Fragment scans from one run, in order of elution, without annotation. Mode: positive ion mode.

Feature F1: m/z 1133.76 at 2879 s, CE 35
ProductMz I(rel)
665.33    3.7
1044.56   3.1
1101.43   100.0
1102.48   49.1

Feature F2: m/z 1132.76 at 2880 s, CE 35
ProductMz I(rel)
1043.58   3.8
1101.43   100.0
1102.50   5.2

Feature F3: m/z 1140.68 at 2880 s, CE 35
ProductMz I(rel)
1053.69   4.5
1081.62   100.0
1082.65   58.2
1083.66   24.5
1084.75   4.8
1121.70   33.6
1122.63   27.2
1123.71   8.4

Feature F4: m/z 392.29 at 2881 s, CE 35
ProductMz I(rel)
149.06    100.0
150.14    8.3
167.02    23.2
260.15    6.2
260.84    7.4
279.03    28.6
280.04    4.5

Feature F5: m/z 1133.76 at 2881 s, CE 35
ProductMz I(rel)
1044.47   3.9
1101.44   100.0
1102.51   47.8

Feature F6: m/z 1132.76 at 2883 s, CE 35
ProductMz I(rel)
1043.48   5.3
1101.49   100.0
1102.51   3.1

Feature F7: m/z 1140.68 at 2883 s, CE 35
ProductMz I(rel)
1010.58   5.1
1053.87   3.7
1081.61   100.0
1082.67   51.6
1083.69   19.5
1084.69   5.4
1121.68   37.1
1122.72   22.5
1123.65   8.5
1124.71   3.3

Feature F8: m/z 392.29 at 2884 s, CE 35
ProductMz I(rel)
148.99    100.0
149.99    8.5
166.98    22.5
260.81    11.7
278.93    28.6
280.05    3.3

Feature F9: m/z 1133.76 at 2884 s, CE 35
ProductMz I(rel)
1043.61   3.2
1101.44   100.0
1102.49   58.2

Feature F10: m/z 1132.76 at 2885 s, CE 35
ProductMz I(rel)
1043.46   4.0
1101.42   100.0
1102.54   5.9

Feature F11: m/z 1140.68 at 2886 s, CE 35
ProductMz I(rel)
1010.63   4.9
1053.70   4.8
1081.63   100.0
1082.69   69.4
1083.65   22.9
1084.65   7.9
1111.69   3.6
1121.63   46.5
1122.63   24.1
1123.76   9.2

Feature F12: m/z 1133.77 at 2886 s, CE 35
ProductMz I(rel)
1044.61   3.3
1101.50   100.0
1102.57   58.0

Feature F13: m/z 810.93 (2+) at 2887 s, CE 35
ProductMz I(rel)
666.15    31.1
680.11    92.3
681.09    28.5
722.72    24.0
727.66    6.6
736.36    100.0
737.14    93.8
738.14    6.7
788.22    20.8
793.04    17.7
994.39    7.6
1065.55   11.3
1066.56   9.8
1164.50   24.3
1165.51   28.6
1166.64   10.7
1221.64   16.3
1222.64   7.2

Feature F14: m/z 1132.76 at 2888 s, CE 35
ProductMz I(rel)
1101.51   100.0
1102.44   7.8

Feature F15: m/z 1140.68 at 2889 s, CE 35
ProductMz I(rel)
1010.67   4.6
1081.61   100.0
1082.63   49.4
1083.66   23.1
1084.72   6.5
1111.61   3.8
1121.75   36.0
1122.69   20.6
1123.66   7.3

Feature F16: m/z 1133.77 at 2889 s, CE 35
ProductMz I(rel)
665.42    3.0
1043.59   3.4
1100.79   6.0
1101.51   100.0
1102.54   49.6

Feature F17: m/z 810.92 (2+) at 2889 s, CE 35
ProductMz I(rel)
666.08    30.9
680.02    100.0
681.03    20.5
722.74    17.9
727.75    8.4
728.50    7.5
736.35    91.0
737.11    89.4
738.03    9.3
788.00    22.9
789.11    13.6
793.32    8.6
994.56    8.5
1065.46   10.1
1164.58   31.7
1165.58   20.5
1221.61   13.2
1222.73   8.0

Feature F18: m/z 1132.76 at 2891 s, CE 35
ProductMz I(rel)
1101.49   100.0
1102.39   3.6

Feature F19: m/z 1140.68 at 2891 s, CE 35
ProductMz I(rel)
1010.61   6.1
1011.58   3.6
1081.60   100.0
1082.71   62.9
1083.68   24.8
1084.72   6.8
1121.62   41.7
1122.70   22.7
1123.73   7.6
1124.72   3.1

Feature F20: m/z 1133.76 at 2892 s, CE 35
ProductMz I(rel)
1101.50   100.0
1102.53   39.0

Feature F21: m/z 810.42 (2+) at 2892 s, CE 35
ProductMz I(rel)
538.40    6.2
666.12    39.0
679.80    60.4
680.47    48.2
681.36    15.1
722.58    36.4
723.50    7.2
736.36    100.0
737.10    81.5
788.06    30.2
789.12    6.0
793.80    12.2
994.45    7.8
1065.54   18.1
1164.61   36.7
1165.68   22.2
1221.65   14.8
1222.69   8.1

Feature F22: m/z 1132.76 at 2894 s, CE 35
ProductMz I(rel)
1101.46   100.0
1102.50   7.1

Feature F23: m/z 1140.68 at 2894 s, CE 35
ProductMz I(rel)
1010.61   4.4
1011.70   3.2
1053.69   4.5
1081.56   100.0
1082.65   61.4
1083.72   23.4
1084.75   6.4
1111.67   4.0
1121.67   40.9
1122.66   26.1
1123.64   9.9

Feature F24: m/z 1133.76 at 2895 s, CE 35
ProductMz I(rel)
1100.86   6.4
1101.47   100.0
1102.50   52.7

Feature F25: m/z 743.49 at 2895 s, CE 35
ProductMz I(rel)
306.34    7.0
308.09    10.0
335.25    7.9
356.40    4.0
374.66    3.3
467.35    4.4
571.48    100.0
572.53    5.1
573.58    4.5
599.62    25.6
600.95    8.9
601.73    5.3
607.34    5.2
629.56    15.3
631.44    3.5
675.37    3.4
724.82    15.5
725.56    21.4

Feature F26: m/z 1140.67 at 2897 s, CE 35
ProductMz I(rel)
1053.60   3.6
1081.61   100.0
1082.68   58.0
1083.67   22.3
1084.69   7.1
1111.66   3.5
1121.69   40.2
1122.71   24.7
1123.71   10.3
1124.71   3.1

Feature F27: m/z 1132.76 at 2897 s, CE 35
ProductMz I(rel)
1101.49   100.0
1102.44   4.3

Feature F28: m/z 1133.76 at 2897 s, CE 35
ProductMz I(rel)
1101.50   100.0
1102.57   50.5

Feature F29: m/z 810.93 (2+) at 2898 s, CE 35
ProductMz I(rel)
666.24    27.5
667.09    6.9
680.08    60.2
680.94    8.8
722.59    29.0
723.60    5.9
736.41    100.0
737.11    64.4
738.06    8.8
788.03    20.7
788.70    11.1
793.06    10.5
794.32    8.4
1065.58   9.0
1164.55   31.9
1165.60   14.5
1221.68   13.9
1222.67   7.0

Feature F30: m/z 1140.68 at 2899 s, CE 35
ProductMz I(rel)
1010.58   4.2
1081.65   100.0
1082.70   58.0
1083.70   22.7
1084.68   6.4
1121.70   40.8
1122.65   18.9
1123.67   11.1
1124.70   3.3

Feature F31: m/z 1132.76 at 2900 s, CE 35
ProductMz I(rel)
665.49    3.7
1043.45   3.9
1101.47   100.0

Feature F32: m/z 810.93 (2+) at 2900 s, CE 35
ProductMz I(rel)
665.80    7.3
666.60    12.0
680.10    65.3
681.10    9.3
722.69    17.3
727.83    6.5
736.62    100.0
737.52    19.1
788.08    16.6
789.03    6.4
793.24    8.6
793.97    5.0
1065.57   7.9
1066.47   5.3
1164.62   22.5
1165.64   13.2
1221.69   11.2
1222.69   6.5

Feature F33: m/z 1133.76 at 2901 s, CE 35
ProductMz I(rel)
1101.50   100.0
1102.55   49.1

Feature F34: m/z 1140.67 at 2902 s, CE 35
ProductMz I(rel)
1010.78   3.9
1053.62   4.0
1081.60   100.0
1082.67   68.1
1083.71   21.6
1084.71   6.2
1121.65   43.0
1122.64   26.9
1123.68   7.8

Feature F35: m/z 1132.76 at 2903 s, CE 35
ProductMz I(rel)
665.36    4.3
1043.38   4.5
1101.45   100.0
1102.60   4.1

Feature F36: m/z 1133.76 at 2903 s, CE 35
ProductMz I(rel)
1101.48   100.0
1102.47   44.1

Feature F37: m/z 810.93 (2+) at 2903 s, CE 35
ProductMz I(rel)
665.89    16.8
666.65    19.4
679.83    58.0
680.53    55.8
681.54    8.3
722.68    31.6
736.37    95.3
737.12    100.0
738.05    6.4
788.25    26.9
793.58    11.0
994.47    6.3
1065.61   18.1
1066.54   8.6
1164.54   41.7
1165.66   22.0
1221.66   18.1
1222.57   10.4

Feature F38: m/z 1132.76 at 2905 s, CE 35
ProductMz I(rel)
1101.51   100.0
1102.54   3.4

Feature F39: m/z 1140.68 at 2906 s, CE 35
ProductMz I(rel)
1010.56   6.3
1011.53   3.2
1053.59   4.4
1081.68   100.0
1082.61   53.6
1083.65   21.0
1084.75   5.7
1121.73   37.6
1122.72   24.9
1123.69   9.4

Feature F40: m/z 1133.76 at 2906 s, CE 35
ProductMz I(rel)
665.33    3.3
1101.48   100.0
1102.47   44.8

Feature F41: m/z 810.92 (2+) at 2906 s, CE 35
ProductMz I(rel)
665.93    8.9
666.55    12.7
671.57    5.3
679.83    43.6
680.56    34.0
722.65    11.6
736.65    100.0
737.47    12.9
788.00    12.3
788.80    8.8
793.12    11.4
794.08    5.1
994.59    4.6
1065.46   6.6
1164.63   20.4
1165.55   14.3
1221.73   8.3
1222.61   8.0

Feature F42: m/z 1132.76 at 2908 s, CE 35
ProductMz I(rel)
665.23    4.9
1043.50   3.3
1101.38   100.0
1102.61   6.7

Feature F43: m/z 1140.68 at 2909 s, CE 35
ProductMz I(rel)
1010.59   5.6
1053.58   3.3
1054.56   3.8
1081.62   100.0
1082.66   52.8
1083.64   21.1
1084.65   7.2
1111.70   3.6
1121.67   35.7
1122.61   20.5
1123.64   10.8

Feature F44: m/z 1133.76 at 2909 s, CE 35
ProductMz I(rel)
1043.41   3.3
1101.45   100.0
1102.49   49.8

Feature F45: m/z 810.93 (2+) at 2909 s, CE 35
ProductMz I(rel)
666.01    20.7
680.06    99.8
681.01    19.4
722.58    14.1
723.28    10.1
727.78    12.4
736.35    100.0
737.09    88.9
738.14    9.2
787.87    17.2
788.74    17.8
793.17    13.5
793.94    9.9
1065.50   15.1
1164.59   43.0
1165.60   20.2
1221.63   15.7
1222.55   8.9

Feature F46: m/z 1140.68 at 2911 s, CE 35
ProductMz I(rel)
1010.58   6.0
1053.59   4.8
1081.67   100.0
1082.66   53.2
1083.66   21.1
1084.68   6.8
1121.64   39.4
1122.63   22.4
1123.65   8.8

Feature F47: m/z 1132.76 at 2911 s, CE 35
ProductMz I(rel)
1043.36   3.4
1101.45   100.0
1102.64   3.3

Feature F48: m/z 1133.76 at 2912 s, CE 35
ProductMz I(rel)
1043.64   4.6
1101.46   100.0
1102.53   48.3

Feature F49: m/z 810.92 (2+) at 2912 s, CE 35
ProductMz I(rel)
665.87    11.6
666.66    12.2
680.00    64.4
680.95    8.8
722.71    13.5
723.60    5.5
727.82    6.2
736.62    100.0
737.63    17.0
788.14    20.1
793.10    8.7
1065.46   12.9
1066.59   7.9
1164.63   21.0
1165.59   15.7
1166.43   5.6
1221.69   9.8
1222.70   5.7

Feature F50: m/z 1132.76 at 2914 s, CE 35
ProductMz I(rel)
1043.38   6.6
1101.48   100.0
1102.59   3.6

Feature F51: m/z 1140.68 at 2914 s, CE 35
ProductMz I(rel)
1010.57   4.6
1053.66   4.2
1081.67   100.0
1082.68   62.7
1083.72   18.2
1084.63   6.0
1121.69   40.8
1122.70   21.8
1123.77   6.3

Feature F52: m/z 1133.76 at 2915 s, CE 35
ProductMz I(rel)
1043.48   3.2
1101.45   100.0
1102.59   50.6

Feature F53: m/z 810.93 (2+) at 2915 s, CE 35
ProductMz I(rel)
666.22    23.3
667.25    11.2
679.89    62.4
680.54    47.1
681.56    6.9
722.57    16.7
723.46    9.9
727.75    13.7
736.38    88.7
737.07    100.0
738.10    11.2
788.18    20.9
793.23    10.8
994.58    7.3
1065.50   14.8
1164.71   27.0
1165.63   17.4
1221.64   15.4

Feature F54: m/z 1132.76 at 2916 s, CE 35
ProductMz I(rel)
665.38    4.5
1043.59   3.3
1101.42   100.0
1102.55   5.3

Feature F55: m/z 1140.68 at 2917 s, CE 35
ProductMz I(rel)
1010.68   6.0
1011.75   3.3
1081.63   100.0
1082.66   54.0
1083.64   19.9
1084.65   7.2
1121.71   38.9
1122.73   22.2
1123.71   8.7

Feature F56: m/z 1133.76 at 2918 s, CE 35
ProductMz I(rel)
1101.50   100.0
1102.55   52.1

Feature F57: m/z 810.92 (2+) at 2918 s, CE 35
ProductMz I(rel)
308.16    4.3
666.24    18.8
679.84    26.7
680.56    36.2
722.61    14.7
727.66    5.8
728.54    5.0
736.62    100.0
737.47    14.1
738.18    5.2
788.22    15.4
793.71    5.4
1065.59   7.5
1164.55   14.3
1165.57   12.1
1166.58   5.3
1221.65   6.8
1222.68   5.7

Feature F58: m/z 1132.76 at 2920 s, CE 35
ProductMz I(rel)
665.36    3.1
1043.44   3.9
1101.39   100.0
1102.45   5.6

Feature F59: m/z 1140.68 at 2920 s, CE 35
ProductMz I(rel)
1010.60   5.3
1081.65   100.0
1082.67   58.1
1083.69   18.8
1084.68   6.7
1121.61   40.4
1122.67   28.9
1123.69   10.1

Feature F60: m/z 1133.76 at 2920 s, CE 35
ProductMz I(rel)
1101.43   100.0
1102.56   45.8

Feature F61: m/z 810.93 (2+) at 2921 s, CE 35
ProductMz I(rel)
666.06    17.1
679.90    35.8
680.54    36.6
722.70    16.7
723.72    4.3
727.56    6.4
736.67    100.0
737.47    14.4
738.09    7.2
788.14    17.4
789.10    5.9
793.09    7.5
994.69    4.8
1065.48   10.6
1066.47   5.9
1164.62   19.2
1165.55   9.4
1221.78   6.9

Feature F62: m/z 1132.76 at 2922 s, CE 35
ProductMz I(rel)
1043.46   5.3
1101.42   100.0
1102.50   5.0

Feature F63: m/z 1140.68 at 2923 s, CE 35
ProductMz I(rel)
1010.72   4.8
1011.63   3.0
1053.63   3.6
1081.06   8.6
1081.66   100.0
1082.65   68.7
1083.63   23.8
1084.69   7.3
1112.56   3.0
1121.69   45.9
1122.65   26.8
1123.66   10.3
1124.81   5.5

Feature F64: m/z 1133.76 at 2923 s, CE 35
ProductMz I(rel)
1101.48   100.0
1102.48   52.5

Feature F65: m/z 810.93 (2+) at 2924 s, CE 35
ProductMz I(rel)
666.07    17.1
680.14    62.7
681.10    6.5
722.38    5.7
723.02    5.2
727.49    3.9
736.61    100.0
737.56    19.9
788.15    11.7
789.03    4.3
794.10    3.9
994.43    5.9
1065.52   9.6
1066.59   5.4
1164.52   16.6
1165.56   10.1
1221.54   9.9
1222.78   6.0

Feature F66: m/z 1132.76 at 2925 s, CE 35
ProductMz I(rel)
1043.40   4.4
1101.49   100.0
1102.41   3.9

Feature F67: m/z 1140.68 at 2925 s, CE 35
ProductMz I(rel)
1010.64   4.4
1053.64   3.5
1081.61   100.0
1082.69   53.3
1083.72   23.4
1084.73   4.5
1121.75   33.8
1122.67   19.4
1123.59   9.1

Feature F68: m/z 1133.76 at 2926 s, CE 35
ProductMz I(rel)
1043.34   3.8
1101.51   100.0
1102.49   43.0

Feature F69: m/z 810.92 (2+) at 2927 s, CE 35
ProductMz I(rel)
308.13    3.3
666.12    14.3
679.83    34.0
680.59    22.9
722.56    12.9
723.26    4.1
728.11    4.3
736.68    100.0
737.62    12.4
788.19    12.1
793.86    5.8
994.59    4.2
1065.62   6.3
1066.67   4.7
1164.54   18.2
1165.58   7.3
1221.51   5.0
1222.45   5.8

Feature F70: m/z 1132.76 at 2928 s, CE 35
ProductMz I(rel)
1043.34   3.9
1101.43   100.0
1102.65   3.6

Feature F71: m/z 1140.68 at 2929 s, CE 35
ProductMz I(rel)
1010.75   5.3
1011.77   3.4
1054.64   3.0
1081.61   100.0
1082.64   52.7
1083.63   25.1
1084.54   5.3
1111.56   3.2
1121.70   38.2
1122.68   24.9
1123.72   7.7

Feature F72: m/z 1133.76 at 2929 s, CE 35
ProductMz I(rel)
1101.46   100.0
1102.52   57.0

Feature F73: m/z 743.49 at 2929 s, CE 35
ProductMz I(rel)
282.15    6.7
312.12    6.8
317.22    7.2
335.05    5.3
391.50    6.0
441.52    6.6
571.52    100.0
572.52    5.2
599.59    16.8
600.56    16.8
607.69    15.7
609.59    7.6
659.98    8.6
693.58    24.1
694.35    17.5
707.29    8.1
708.13    5.3
725.12    44.6

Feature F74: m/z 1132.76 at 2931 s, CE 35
ProductMz I(rel)
1043.39   3.9
1101.47   100.0
1102.45   3.5

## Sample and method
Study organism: Solanum melongena
MS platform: LTQ-FT (Thermo Fisher Scientific)
Sample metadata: organism: Solanum melongena; cultivar: Senryounigou; tissue: flesh of fruit
Study: Comparison of metabolites among eggplant fruit tissues
Accession: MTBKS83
